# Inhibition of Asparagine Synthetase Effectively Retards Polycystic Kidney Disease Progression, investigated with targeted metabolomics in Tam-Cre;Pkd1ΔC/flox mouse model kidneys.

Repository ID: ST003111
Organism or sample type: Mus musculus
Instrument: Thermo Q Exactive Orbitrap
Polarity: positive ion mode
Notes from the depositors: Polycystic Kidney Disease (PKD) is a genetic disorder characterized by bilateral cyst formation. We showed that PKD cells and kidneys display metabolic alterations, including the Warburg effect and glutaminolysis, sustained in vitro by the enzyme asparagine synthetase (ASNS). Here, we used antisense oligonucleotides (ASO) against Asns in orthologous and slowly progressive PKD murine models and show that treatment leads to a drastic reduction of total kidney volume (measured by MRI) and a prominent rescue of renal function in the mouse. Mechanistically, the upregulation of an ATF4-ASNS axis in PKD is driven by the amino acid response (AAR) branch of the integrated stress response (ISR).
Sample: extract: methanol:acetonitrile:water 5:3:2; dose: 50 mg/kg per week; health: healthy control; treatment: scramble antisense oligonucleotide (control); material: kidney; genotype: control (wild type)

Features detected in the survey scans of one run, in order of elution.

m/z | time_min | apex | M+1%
119.528 | 4.43 | 2.0e5 | -
90.507 | 4.43 | 8.1e5 | -
105.520 | 4.43 | 6.2e5 | -
113.029 | 4.43 | 1.6e5 | -
112.520 | 4.43 | 1.5e5 | -
117.028 | 4.43 | 1.3e5 | -
67.996 | 4.43 | 9.2e4 | -
112.018 | 4.44 | 1.6e6 | -
186.956 | 4.44 | 1.1e6 | -
107.020 | 4.44 | 2.7e5 | -
78.500 | 4.45 | 8.0e4 | -
88.509 | 4.45 | 1.6e6 | -
180.990 | 4.45 | 6.9e5 | -
92.014 | 4.45 | 7.8e4 | -
119.086 | 4.46 | 5.2e5 | -
97.515 | 4.47 | 2.5e6 | -
156.991 | 4.47 | 3.1e5 | -
112.520 | 4.47 | 1.9e5 | -
143.959 | 4.47 | 1.3e5 | -
68.993 | 4.47 | 1.1e6 | -
107.020 | 4.47 | 2.6e5 | -
98.016 | 4.48 | 1.6e5 | -
161.970 | 4.48 | 1.3e5 | -
90.526 | 4.48 | 1.0e6 | -
98.510 | 4.49 | 2.7e5 | -
119.029 | 4.50 | 1.5e5 | -
88.509 | 4.50 | 1.5e6 | -
90.507 | 4.50 | 8.2e5 | -
158.003 | 4.50 | 5.5e5 | -
156.991 | 4.50 | 2.6e5 | -
83.536 | 4.50 | 9.7e4 | -
143.959 | 4.51 | 1.6e5 | -
112.520 | 4.51 | 9.5e4 | -
172.956 | 4.52 | 5.5e5 | -
156.991 | 4.52 | 3.2e5 | -
100.014 | 4.53 | 2.6e5 | -
112.520 | 4.54 | 1.3e5 | -
158.003 | 4.55 | 5.7e5 | -
117.028 | 4.55 | 1.0e5 | -
186.956 | 4.55 | 1.1e6 | -
143.959 | 4.55 | 1.4e5 | -
161.970 | 4.56 | 1.1e5 | -
101.012 | 4.56 | 8.5e4 | -
117.028 | 4.58 | 8.4e4 | -
100.014 | 4.59 | 1.9e5 | -
119.029 | 4.59 | 1.4e5 | -
112.520 | 4.59 | 8.0e4 | -
101.012 | 4.60 | 1.0e5 | -
100.014 | 4.61 | 2.5e5 | -
112.520 | 4.61 | 8.3e4 | -
90.507 | 4.62 | 6.7e5 | -
156.991 | 4.62 | 2.2e5 | -
161.970 | 4.62 | 1.5e5 | -
182.980 | 4.62 | 7.8e4 | -
141.955 | 4.62 | 7.7e4 | -
98.016 | 4.65 | 1.2e5 | -
112.520 | 4.65 | 9.8e4 | -
68.993 | 4.66 | 7.4e5 | -
90.507 | 4.68 | 5.6e5 | -
156.991 | 4.68 | 1.7e5 | -
186.956 | 4.68 | 9.9e5 | -
113.029 | 4.68 | 1.0e5 | -
90.507 | 4.69 | 6.2e5 | -
87.004 | 4.71 | 1.8e6 | -
115.964 | 4.71 | 2.8e5 | -
118.528 | 4.74 | 1.3e6 | -
68.993 | 4.74 | 6.9e5 | -
100.510 | 4.75 | 1.2e6 | -
161.970 | 4.75 | 1.5e5 | -
143.959 | 4.75 | 1.5e5 | -
101.012 | 4.76 | 8.1e4 | -
68.993 | 4.77 | 6.8e5 | -
158.003 | 4.77 | 5.4e5 | -
186.956 | 4.77 | 9.9e5 | -
87.004 | 4.78 | 1.7e6 | -
100.510 | 4.80 | 1.2e6 | -
115.964 | 4.80 | 2.8e5 | -
186.956 | 4.80 | 9.6e5 | -
68.993 | 4.80 | 6.3e5 | -
145.050 | 4.80 | 3.0e5 | -
113.029 | 4.81 | 8.3e4 | -
87.004 | 4.83 | 1.7e6 | -
113.029 | 4.83 | 9.2e4 | -
172.956 | 4.83 | 4.8e5 | -
119.029 | 4.83 | 1.3e5 | -
101.012 | 4.83 | 9.2e4 | -
158.003 | 4.84 | 4.7e5 | -
161.970 | 4.84 | 1.3e5 | -
119.029 | 4.86 | 1.2e5 | -
143.959 | 4.86 | 1.3e5 | -
77.999 | 4.87 | 1.2e6 | -
184.986 | 4.87 | 8.6e5 | -
97.515 | 4.87 | 1.9e6 | -
100.510 | 4.87 | 1.1e6 | -
143.959 | 4.87 | 1.4e5 | -
68.993 | 4.89 | 6.9e5 | -
119.086 | 4.89 | 5.9e5 | -
90.507 | 4.89 | 5.8e5 | -
149.956 | 4.90 | 1.4e5 | -
113.029 | 4.90 | 1.0e5 | -
118.528 | 4.91 | 1.2e6 | -
112.018 | 4.91 | 6.5e5 | -
68.993 | 4.91 | 6.3e5 | -
115.964 | 4.91 | 2.5e5 | -
143.959 | 4.92 | 1.3e5 | -
119.029 | 4.93 | 1.3e5 | -
186.956 | 4.94 | 9.0e5 | 4
115.964 | 4.94 | 2.4e5 | -
90.526 | 4.96 | 8.8e5 | -
115.964 | 4.96 | 2.5e5 | -
99.513 | 4.97 | 2.6e6 | -
97.515 | 4.97 | 1.8e6 | -
119.029 | 4.97 | 1.3e5 | -
89.505 | 4.98 | 1.1e5 | -
